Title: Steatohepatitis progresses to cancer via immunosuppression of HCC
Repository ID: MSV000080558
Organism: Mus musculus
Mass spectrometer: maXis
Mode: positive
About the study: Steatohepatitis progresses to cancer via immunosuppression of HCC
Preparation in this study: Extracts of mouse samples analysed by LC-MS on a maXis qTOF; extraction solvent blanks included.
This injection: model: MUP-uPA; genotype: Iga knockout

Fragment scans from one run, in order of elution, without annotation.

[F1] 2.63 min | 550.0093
115.9588; 110
131.0032; 84
202.1306; 73
207.1100; 69
264.1392; 82
298.0505; 67
313.9516; 76
359.1897; 76
366.1559; 65
455.1457; 76
519.2817; 69
526.5107; 344
526.9922; 1000
527.5085; 123
527.9916; 80
538.5037; 93
547.2670; 69
547.5410; 69

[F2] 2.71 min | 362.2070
100.0707; 39
110.0688; 22
116.0678; 227
120.0788; 395
121.0811; 36
201.1378; 87
202.1250; 37
216.1156; 21
217.1351; 26
230.1192; 95
247.1439; 465
248.1457; 98
263.1385; 373
264.1440; 49
337.1998; 23
345.1770; 67
360.1644; 38
362.2085; 1000

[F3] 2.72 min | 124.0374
100.9455; 61
112.0253; 108
113.9603; 45
124.0375; 1000

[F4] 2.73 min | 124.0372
78.1117; 52
84.9594; 62
90.9416; 34
108.9581; 50
124.0387; 1000

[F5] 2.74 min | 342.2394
86.0940; 440
129.1015; 222
147.1137; 124
159.0254; 132
161.1306; 120
170.8456; 141
177.1355; 175
181.1115; 150
229.1557; 1000
241.1535; 132
245.0866; 175
248.9563; 154
267.0504; 162
295.0171; 184
328.1444; 150
331.2296; 162
331.8640; 128
342.2400; 880

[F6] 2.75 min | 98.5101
86.9527; 92
87.0018; 1000
87.0436; 92
96.0107; 155

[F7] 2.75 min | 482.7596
117.0815; 121
119.0878; 124
136.0743; 141
142.1191; 146
160.0777; 104
169.1408; 106
187.1444; 800
211.1344; 119
215.1393; 1000
223.1064; 169
259.3273; 101
311.6664; 93
328.2270; 268
375.6942; 396
402.1263; 99
408.1869; 106
426.2045; 144
482.7581; 444

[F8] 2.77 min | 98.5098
77.9974; 135
86.0051; 164
87.0031; 715
88.0205; 154
90.9454; 98
95.0091; 201
96.0078; 1000

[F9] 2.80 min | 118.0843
86.0067; 88
98.0209; 107
98.9709; 54
107.0211; 85
118.0842; 1000

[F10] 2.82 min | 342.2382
110.0667; 105
123.1189; 105
132.1000; 99
168.1358; 92
183.1416; 170
191.1813; 109
211.1519; 153
213.1596; 377
216.1416; 99
229.1548; 1000
295.2460; 201
297.1471; 109
299.1538; 122
300.8873; 163
340.0753; 109
340.1576; 136
340.2271; 116
342.2427; 857

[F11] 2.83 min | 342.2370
86.0904; 128
183.1495; 153
198.1182; 109
199.0992; 128
210.0688; 112
211.1510; 109
213.1264; 118
213.1576; 112
217.1058; 147
229.1528; 1000
230.1657; 118
283.3399; 112
324.1613; 105
325.0486; 166
335.1594; 105
340.1437; 156
340.6773; 125
342.2420; 633

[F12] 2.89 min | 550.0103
115.9590; 190
131.9766; 139
133.9702; 354
136.0766; 146
149.0113; 163
166.9445; 133
213.1238; 163
223.1424; 136
319.9427; 136
376.1847; 133
445.2369; 133
526.5057; 548
526.9971; 1000
527.5092; 296
528.0217; 146
531.4971; 190
538.4913; 143
548.2634; 286

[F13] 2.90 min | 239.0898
125.0193; 61
127.9957; 71
169.9863; 74
174.0050; 58
179.0365; 61
193.0973; 103
198.9818; 71
205.0753; 110
205.9461; 71
208.0850; 81
209.1036; 74
210.0809; 84
222.1015; 71
232.9925; 90
233.0743; 65
235.0302; 103
235.1132; 42
239.0872; 1000

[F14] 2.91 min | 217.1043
132.9603; 99
133.9199; 83
139.0043; 114
141.0550; 144
145.9649; 99
149.0128; 102
155.9773; 182
159.0108; 99
159.0701; 80
173.9880; 91
174.9989; 87
175.0885; 87
186.0294; 99
188.0760; 87
191.9860; 129
192.9620; 136
210.0923; 140
217.1058; 1000

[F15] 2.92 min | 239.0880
111.0833; 104
131.0006; 80
136.9307; 92
144.9222; 188
156.9871; 156
159.0601; 128
161.1321; 112
170.9090; 104
192.1023; 92
196.9703; 100
199.0899; 88
204.0348; 76
205.1252; 108
210.0347; 92
217.1287; 112
220.1388; 132
224.9495; 132
239.0880; 1000

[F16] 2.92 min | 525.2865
86.0909; 111
129.1028; 92
143.1128; 92
171.1204; 103
210.0228; 82
312.1987; 82
321.0973; 74
331.0644; 82
366.2034; 90
369.6629; 76
420.0913; 76
422.2248; 78
428.1417; 76
447.2198; 82
469.8984; 74
508.0068; 160
523.3351; 88
525.2858; 1000

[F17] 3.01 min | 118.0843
98.0182; 86
115.0578; 75
118.0856; 1000

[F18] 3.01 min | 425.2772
116.0660; 95
120.0762; 128
132.1054; 128
136.0747; 146
169.1336; 118
183.1499; 231
211.1436; 931
213.0921; 87
215.1364; 105
292.1271; 123
310.2119; 715
311.2167; 200
313.0947; 87
328.2195; 95
337.2076; 103
377.2220; 110
423.2158; 146
425.2794; 1000

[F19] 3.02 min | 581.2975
118.0831; 286
120.0807; 986
173.0690; 186
225.1719; 300
260.2166; 195
265.1560; 777
266.1553; 200
341.1655; 186
357.2272; 214
385.2202; 500
449.2336; 396
487.0927; 241
522.7601; 1000
523.2590; 345
548.4984; 255
548.9939; 277
578.3046; 191
578.3204; 218

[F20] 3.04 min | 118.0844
95.0832; 114
98.0185; 124
99.9745; 99
110.9077; 90
118.0840; 1000

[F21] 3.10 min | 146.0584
84.9552; 58
115.9972; 66
118.0661; 282
122.0137; 61
127.0731; 58
128.9526; 84
130.0048; 98
141.0190; 109
146.0576; 1000

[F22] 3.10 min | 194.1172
132.9262; 127
135.0449; 156
135.0711; 99
143.0016; 88
143.9949; 78
148.0139; 106
151.9473; 81
153.9427; 78
156.0665; 131
163.0054; 99
164.9816; 237
168.9498; 92
170.9403; 88
171.9881; 113
183.0796; 102
190.0130; 127
191.1176; 88
194.1184; 1000

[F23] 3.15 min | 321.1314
81.0637; 54
84.0776; 63
89.0553; 56
115.0708; 66
131.9755; 92
185.0768; 96
187.9945; 54
190.0345; 54
204.1006; 59
208.0599; 73
217.1187; 117
259.0399; 113
273.1243; 68
288.0453; 75
303.0838; 61
305.0198; 61
319.1641; 260
321.1303; 1000

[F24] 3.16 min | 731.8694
86.0919; 91
125.1035; 86
136.0694; 118
195.0793; 146
199.0727; 83
221.1323; 123
249.1635; 267
250.1501; 98
256.9775; 83
319.1569; 93
531.1395; 88
534.2462; 144
578.4951; 83
585.2921; 118
593.7917; 113
647.3434; 121
688.5236; 93
731.8674; 1000

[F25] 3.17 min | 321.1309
121.0892; 53
126.0902; 50
133.0987; 50
165.0672; 48
186.0904; 48
195.0247; 58
195.0878; 46
222.1119; 81
227.7497; 61
228.9816; 63
239.1634; 86
257.1540; 56
258.9072; 88
259.9738; 48
279.0117; 55
298.9047; 50
319.1624; 205
321.1324; 1000

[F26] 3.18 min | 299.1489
83.0457; 76
85.0247; 41
85.0617; 23
87.0412; 43
107.0831; 100
111.0425; 95
119.0817; 73
129.0532; 347
135.0790; 1000
136.0830; 69
147.0639; 258
165.0761; 446
166.0746; 22
182.1188; 74
183.1134; 37
243.0513; 42
266.1160; 22
299.1530; 55

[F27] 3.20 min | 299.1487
83.0454; 66
87.0416; 57
99.0396; 22
103.0351; 46
103.0732; 29
107.0823; 48
111.0418; 57
119.0838; 71
129.0530; 288
130.0587; 39
135.0791; 1000
136.0828; 128
147.0634; 244
165.0756; 488
166.0823; 52
203.1000; 23
257.2460; 28
299.1521; 63

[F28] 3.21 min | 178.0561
81.0315; 822
98.9748; 400
107.0790; 778
127.0466; 444
131.0034; 311
131.0497; 600
133.0637; 444
135.0275; 600
135.0797; 1000
136.0699; 667
143.0059; 622
143.1506; 578
150.9660; 467
155.1139; 533
164.0282; 378
167.0172; 489

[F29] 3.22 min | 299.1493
83.0455; 86
85.0243; 119
99.0416; 49
103.0351; 66
107.0830; 127
108.0883; 78
111.0414; 118
119.0831; 98
120.0890; 45
129.0535; 450
135.0793; 1000
136.0759; 84
147.0621; 413
148.0663; 76
165.0759; 611
166.0741; 113
281.1945; 44
299.1494; 63

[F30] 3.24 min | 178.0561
91.0508; 253
100.9896; 289
112.0817; 217
118.9388; 145
119.0455; 398
130.9980; 699
134.9953; 193
144.0439; 361
149.0096; 1000
150.0194; 373
153.9347; 145
155.9622; 265
159.0056; 361
160.9897; 434
165.0471; 410
167.0173; 361

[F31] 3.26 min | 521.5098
86.0935; 361
136.9408; 171
166.0880; 195
268.0052; 171
289.9756; 219
303.0935; 181
340.9417; 176
445.0847; 176
454.2834; 185
463.7880; 205
498.4920; 498
500.4856; 234
507.4970; 1000
510.0201; 244
510.2946; 239
518.8071; 259
519.3077; 205
519.6883; 215

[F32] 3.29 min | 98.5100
77.9967; 193
87.0015; 1000
95.0098; 213
95.9649; 73
96.0064; 367

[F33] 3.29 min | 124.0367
81.0534; 106
84.9512; 43
113.9632; 156
124.0390; 1000

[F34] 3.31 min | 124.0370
80.0492; 47
113.9619; 47
124.0379; 1000

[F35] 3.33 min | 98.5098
86.0038; 131
87.0027; 1000
87.9445; 180
88.0208; 279
96.0076; 558

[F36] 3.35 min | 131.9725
86.0948; 1000
90.9001; 250
112.0258; 308
121.9642; 106

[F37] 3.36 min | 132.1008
86.0948; 769
112.9816; 62
113.9639; 70
121.8579; 51
121.9685; 62
122.0156; 88
128.0192; 81
132.1005; 1000

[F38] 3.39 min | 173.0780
86.0935; 71
87.0254; 90
111.9793; 75
114.0920; 86
122.0189; 106
123.0253; 149
125.9623; 157
132.0040; 82
132.9507; 169
148.9732; 55
149.9347; 184
149.9570; 106
150.0146; 157
150.9391; 90
170.0155; 63
173.0747; 1000

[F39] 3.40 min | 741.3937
130.0680; 71
159.0889; 39
187.1078; 140
242.1181; 41
256.1442; 149
274.1396; 82
284.1406; 140
285.1444; 47
301.1649; 32
353.1639; 39
371.1691; 157
372.1694; 53
555.2899; 148
556.3031; 51
557.2744; 124
739.3380; 32
739.7098; 34
741.3949; 1000

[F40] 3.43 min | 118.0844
97.0623; 90
98.0162; 200
118.0841; 1000

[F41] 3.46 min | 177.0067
88.9624; 443
98.9702; 246
116.9881; 426
119.0470; 967
130.0827; 279
131.0005; 606
132.0055; 279
149.0094; 1000
150.0113; 377
152.9719; 361
165.0480; 524
167.0208; 672
175.0155; 426
177.0066; 918

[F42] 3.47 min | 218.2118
98.9738; 58
100.8553; 53
112.9597; 94
130.9998; 125
135.0884; 70
149.0116; 101
155.0730; 53
173.9799; 72
174.1797; 72
176.9723; 72
177.0131; 48
177.1357; 84
189.0482; 87
195.0325; 82
200.0436; 72
200.1994; 113
216.1415; 96
218.2102; 1000

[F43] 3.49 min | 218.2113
80.9456; 64
99.0779; 64
107.0148; 61
131.0017; 98
140.0022; 147
152.9389; 86
160.0830; 64
161.0195; 92
167.9674; 86
174.1881; 52
177.0063; 159
191.9901; 61
194.9811; 61
207.1106; 70
211.9945; 43
215.2208; 58
218.2117; 1000

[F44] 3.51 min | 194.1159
81.0647; 69
90.0639; 74
102.9473; 80
116.9831; 58
118.9417; 64
135.0447; 48
151.9519; 88
154.9679; 130
159.0789; 69
167.0232; 64
169.9588; 69
170.9454; 45
174.9838; 56
176.9715; 58
177.1115; 93
182.1165; 90
186.9561; 61
194.1169; 1000

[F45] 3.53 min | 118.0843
94.9398; 69
98.0161; 53
99.0286; 30
106.0282; 60
107.0208; 147
118.0843; 1000

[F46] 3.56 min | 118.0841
91.0500; 53
106.9939; 58
115.0136; 58
118.0835; 1000

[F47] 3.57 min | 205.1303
85.0962; 101
100.9894; 88
128.0948; 36
144.9909; 146
149.0189; 91
154.9787; 65
178.1169; 52
187.0100; 127
187.1074; 68
199.0475; 58
200.9848; 84
205.1272; 1000

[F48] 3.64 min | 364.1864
110.0538; 158
142.0469; 87
152.0547; 84
179.1265; 90
187.1330; 84
209.1286; 95
221.1293; 193
226.0168; 90
239.1418; 281
247.0810; 90
248.0385; 84
303.2580; 120
320.1976; 264
321.2102; 93
336.1913; 657
336.9316; 95
337.1812; 117
364.1884; 1000

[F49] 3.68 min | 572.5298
115.0517; 103
130.9966; 147
148.0805; 94
150.9700; 91
173.9643; 91
204.9954; 100
359.4210; 91
423.6778; 103
434.4836; 100
457.2785; 100
513.2233; 109
526.4620; 91
526.5095; 1000
527.0170; 115
527.5039; 100
535.5070; 91
551.2211; 100
569.3262; 91

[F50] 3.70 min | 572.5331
121.0684; 99
131.0005; 141
136.0666; 76
176.0290; 84
217.1345; 79
293.0643; 86
312.2232; 107
407.3647; 84
419.1103; 79
454.9397; 86
496.9726; 99
526.5094; 1000
526.9821; 126
527.0285; 278
540.4841; 97
541.4938; 84
542.9648; 94
544.0465; 86

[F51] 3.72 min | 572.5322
86.0919; 155
150.0200; 146
167.0271; 150
229.9199; 203
268.2071; 168
429.6679; 159
473.6868; 168
490.4635; 150
497.1932; 168
499.4935; 150
501.2282; 159
513.1905; 190
526.5041; 1000
527.0100; 181
535.9573; 164
540.5031; 323
559.5894; 146
559.7225; 168

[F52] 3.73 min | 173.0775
110.9597; 130
113.9599; 84
114.0174; 126
122.0182; 126
125.9848; 116
126.0299; 121
130.0555; 107
131.9294; 260
131.9460; 112
132.0009; 177
149.0097; 98
149.9366; 112
149.9879; 98
150.0121; 274
151.9448; 223
167.9465; 107
167.9688; 181
173.0780; 1000

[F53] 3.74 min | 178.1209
107.0026; 52
119.0501; 334
120.0493; 105
149.0090; 286
150.0133; 108
155.0256; 101
159.0175; 94
167.0209; 66
167.9874; 91
178.1211; 1000

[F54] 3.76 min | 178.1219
91.0508; 116
119.0432; 246
131.0030; 236
137.9231; 131
147.1197; 95
149.0067; 146
154.0700; 146
154.0951; 136
155.9935; 136
164.1162; 241
167.0230; 116
178.1197; 1000

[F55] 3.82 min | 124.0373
80.0472; 48
82.9000; 48
83.0416; 28
108.8437; 88
109.0267; 72
112.9189; 41
113.9647; 35
116.9706; 41
124.0371; 1000

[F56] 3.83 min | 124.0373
80.0476; 90
84.9570; 28
90.9445; 33
100.0173; 39
100.9515; 33
107.0672; 39
113.9592; 54
115.9612; 30
116.9706; 27
121.0263; 58
124.0377; 1000

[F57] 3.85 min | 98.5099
87.0020; 475
95.0275; 492
96.0053; 1000

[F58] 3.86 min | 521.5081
145.0917; 161
190.1118; 266
197.1228; 231
231.0519; 161
274.1904; 161
285.8830; 236
312.1943; 266
400.6927; 166
409.2772; 236
431.5010; 186
437.0582; 191
487.2127; 166
489.7376; 151
489.9872; 186
498.4992; 432
507.4950; 1000
517.5305; 166
518.3003; 166

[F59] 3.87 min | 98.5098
87.0011; 1000
96.0037; 706

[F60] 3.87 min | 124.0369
80.0476; 57
84.9570; 32
99.9441; 55
113.9594; 76
117.9568; 59
124.0373; 1000

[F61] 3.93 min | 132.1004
80.9892; 86
86.0943; 863
87.0972; 237
90.9004; 76
90.9740; 83
97.9881; 112
100.0188; 97
113.9612; 291
120.0260; 140
121.9617; 94
132.0987; 1000

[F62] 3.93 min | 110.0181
77.9974; 593
86.9829; 704
87.0011; 833
87.1045; 259
96.0075; 1000
99.0111; 704
99.9414; 370
100.0098; 704

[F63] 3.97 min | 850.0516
352.7742; 59
391.0832; 80
408.0564; 59
409.1872; 65
427.9244; 61
451.9556; 76
466.9001; 78
639.0933; 63
644.2537; 63
645.2507; 59
648.1583; 67
675.9768; 160
750.1661; 73
762.2250; 67
808.0009; 1000
809.0026; 160
846.1548; 65
850.0549; 273

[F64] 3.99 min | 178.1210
118.9408; 69
119.0556; 73
134.9897; 57
149.0115; 148
153.0248; 132
155.9483; 73
168.0294; 101
171.9467; 66
178.1209; 1000

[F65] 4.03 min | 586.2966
86.0960; 165
120.0791; 369
199.0043; 197
199.1784; 448
200.1869; 197
226.1313; 194
227.1743; 201
233.1762; 125
244.1281; 122
244.1623; 122
376.2192; 122
402.2576; 172
439.2211; 122
467.2975; 125
470.2223; 161
553.5292; 118
583.8061; 219
586.2961; 1000

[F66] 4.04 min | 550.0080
133.9677; 182
149.0138; 144
193.0534; 100
279.1288; 103
318.1109; 107
397.2108; 144
416.1891; 110
425.2550; 141
447.0434; 100
451.4830; 103
456.9583; 110
465.7057; 125
486.0548; 100
487.9808; 107
511.1926; 138
526.5081; 1000
526.9959; 523
527.5018; 395

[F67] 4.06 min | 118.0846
98.0186; 121
98.9859; 83
113.0260; 141
118.0860; 1000

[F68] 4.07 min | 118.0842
76.9284; 62
93.0124; 62
113.0233; 45
115.0507; 55
118.0846; 1000

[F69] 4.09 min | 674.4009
187.1424; 277
202.0850; 98
213.1203; 100
286.1846; 113
365.1699; 77
413.2752; 65
414.2089; 92
506.3438; 77
510.4959; 96
545.2958; 100
581.1516; 85
602.1862; 75
611.2294; 65
637.1776; 67
647.2536; 73
660.9593; 81
670.9777; 65
674.3994; 1000

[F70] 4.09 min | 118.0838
91.0451; 79
115.9979; 112
118.0842; 1000

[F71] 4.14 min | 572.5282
149.0099; 135
164.9901; 109
177.0561; 116
177.0782; 112
183.0112; 109
213.1289; 109
317.9439; 122
319.2059; 122
337.2129; 116
363.9610; 109
423.2328; 132
526.5092; 1000
527.0236; 396
533.1470; 129
540.5038; 281
543.9719; 116
569.3034; 172
570.2959; 119

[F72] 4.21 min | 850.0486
264.0289; 80
330.9597; 89
337.1548; 95
359.7139; 117
387.9700; 92
446.5213; 109
449.1999; 83
451.9562; 95
465.2445; 83
542.1448; 97
565.0354; 89
574.3298; 86
675.9799; 169
746.9128; 97
807.9409; 97
808.0019; 1000
809.0097; 252
850.0484; 416

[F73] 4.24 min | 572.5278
177.0134; 133
201.0386; 124
203.0411; 120
245.9382; 150
247.9429; 150
263.9915; 120
342.1373; 129
376.1819; 129
393.7159; 150
395.4808; 137
430.6841; 167
444.1991; 137
481.2376; 150
490.8856; 137
526.5093; 1000
527.0069; 305
528.9904; 202
543.4954; 142

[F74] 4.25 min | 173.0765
92.9650; 97
126.0291; 114
131.9281; 287
131.9982; 97
132.9301; 66
134.9901; 86
143.9979; 97
149.0227; 104
149.9403; 242
150.0109; 284
155.9726; 48
161.0729; 73
167.9423; 121
168.0179; 69
173.0750; 1000
